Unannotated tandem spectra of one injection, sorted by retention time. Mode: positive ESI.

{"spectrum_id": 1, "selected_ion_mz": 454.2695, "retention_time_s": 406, "x": [109.1129,151.1292,161.0984,161.1281,171.0780,186.0602,189.1269,201.0841,235.1435,239.1420,240.1492,313.2009,314.9635,338.9719,343.2220,359.2384,363.8703,393.2003], "rel_int": [0.16,0.16,0.29,0.08,0.09,0.10,0.12,0.13,0.12,1.00,0.17,0.09,0.13,0.13,0.08,0.12,0.10,0.16]}

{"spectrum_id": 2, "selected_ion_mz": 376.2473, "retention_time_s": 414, "x": [119.0788,136.1077,137.1224,143.0547,149.0530,155.1052,156.0964,157.0775,204.0691,229.0378,245.1402,249.0740,264.1214,270.0924,316.2225,317.2148,363.2503,374.2370], "rel_int": [0.50,0.57,0.44,0.39,0.41,0.31,0.62,0.57,0.68,0.40,0.48,0.37,0.87,0.31,1.00,0.39,0.34,0.43]}

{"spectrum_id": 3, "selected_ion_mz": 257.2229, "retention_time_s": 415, "x": [105.0621,111.0988,117.0725,118.0632,118.0845,131.0725,133.0911,133.1450,134.0973,147.1090,147.1274,148.1275,159.1163,161.1232,165.0177,171.1129,213.1472,214.1284], "rel_int": [0.29,0.08,0.03,0.05,0.03,0.07,1.00,0.04,0.12,0.06,0.05,0.07,0.05,0.03,0.03,0.03,0.04,0.03]}

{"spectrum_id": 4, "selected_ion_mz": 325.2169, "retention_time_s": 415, "x": [107.0429,119.0835,149.1247,159.0416,186.2212,217.1022,233.0945,299.1404], "rel_int": [0.28,0.53,0.41,0.32,1.00,0.52,0.30,0.29]}

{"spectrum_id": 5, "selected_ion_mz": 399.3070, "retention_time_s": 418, "x": [115.9572,138.9915,163.0287,165.1034,192.9449,196.1809,230.0448,271.1025,274.2486,276.9514,311.1508,323.0467,341.1494,341.1812,341.6857,357.1444,375.1640,399.3110], "rel_int": [0.12,0.10,0.13,0.12,0.09,0.11,0.10,0.08,0.08,0.12,0.10,0.11,0.17,0.12,0.08,0.19,0.09,1.00]}

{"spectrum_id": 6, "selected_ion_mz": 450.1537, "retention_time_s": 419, "x": [95.0374,95.0492,107.0420,121.0332,122.0563,133.1018,135.0793,136.0813,150.0417,156.0933,212.0869,260.0147,316.0872,317.0911,357.1460,393.1908,394.0864,450.1506], "rel_int": [0.11,0.11,0.17,0.12,0.06,0.10,1.00,0.07,0.09,0.10,0.06,0.12,0.17,0.06,0.06,0.08,0.23,0.16]}

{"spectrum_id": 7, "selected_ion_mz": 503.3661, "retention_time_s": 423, "x": [117.0872,133.0964,135.0766,147.1100,149.0949,150.0946,153.0846,157.1403,165.0914,189.0860,233.1416,307.1427,309.2311,320.1920,335.2965,353.2534,396.1727,463.3200], "rel_int": [0.15,1.00,0.17,0.17,0.56,0.18,0.14,0.12,0.15,0.14,0.13,0.14,0.12,0.12,0.14,0.13,0.11,0.14]}

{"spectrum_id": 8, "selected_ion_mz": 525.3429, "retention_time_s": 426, "x": [123.1291,138.0254,174.1322,207.1756,234.1537,265.1171,269.1116,295.1227,313.2011,319.1953,331.1617,383.2951,438.2885,447.3222,454.4043,505.2504,522.3671,525.3500], "rel_int": [0.11,0.08,0.09,0.09,0.08,0.11,0.11,0.09,0.09,0.11,0.09,0.08,0.12,0.08,0.10,0.09,0.12,1.00]}

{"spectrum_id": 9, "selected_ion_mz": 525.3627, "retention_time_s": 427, "x": [117.0951,157.1214,208.0504,229.1630,252.1405,265.1087,286.9423,291.1112,313.1840,318.1165,359.7850,372.2371,461.2370,481.2980,482.3246,522.2566,523.3046,525.3563], "rel_int": [0.12,0.09,0.09,0.11,0.10,0.10,0.07,0.07,0.08,0.10,0.07,0.08,0.08,0.07,0.07,0.07,0.09,1.00]}

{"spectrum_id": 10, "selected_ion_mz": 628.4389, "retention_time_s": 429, "x": [155.0749,165.0865,181.1016,195.1425,196.1178,214.0319,278.1609,317.1877,325.2066,326.2067,326.2477,333.0903,344.2411,381.2254,419.2037,437.2464,595.1398,626.0162], "rel_int": [0.07,0.07,0.09,0.07,0.07,0.09,0.09,0.09,1.00,0.21,0.08,0.10,0.08,0.09,0.07,0.06,0.08,0.12]}

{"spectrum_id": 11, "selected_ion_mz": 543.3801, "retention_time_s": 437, "x": [117.0898,175.1245,331.1890,331.2130,332.2050,371.2129,371.2508,389.2092,389.2494,389.2874,429.2829,445.2523,447.2700,449.2661,505.2704,505.3206,505.3615,506.3267], "rel_int": [0.50,0.41,0.23,0.22,0.29,0.22,0.27,0.34,0.69,0.29,0.23,0.24,1.00,0.19,0.22,0.35,0.22,0.27]}

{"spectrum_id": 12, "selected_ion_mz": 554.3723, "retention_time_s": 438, "x": [117.0904,119.0971,157.1275,175.1227,270.7735,310.1180,331.1865,340.3243,371.2315,389.2282,389.2634,429.2551,447.2881,469.3387,497.2836,505.3197,513.3282,554.3755], "rel_int": [0.02,0.03,0.02,0.03,0.03,0.03,0.02,0.04,0.05,0.03,0.05,0.03,0.07,0.02,0.07,0.04,0.02,1.00]}

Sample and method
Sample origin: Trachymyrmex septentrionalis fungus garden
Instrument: maXis
Preparation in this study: Fungus garden extracted with DCM:MeOH 2:1; UPLC on Kinetex 1.7 um C18 column (50x2.1 mm) with maXis Q-TOF (Bruker) ESI MS/MS.
Material: fungus garden
Method: C18 UHPLC, maXis Q-TOF ESI
Extract: DCM:MeOH 2:1
Title: 20180213 NSF FGA metadata MassIVE
Accession: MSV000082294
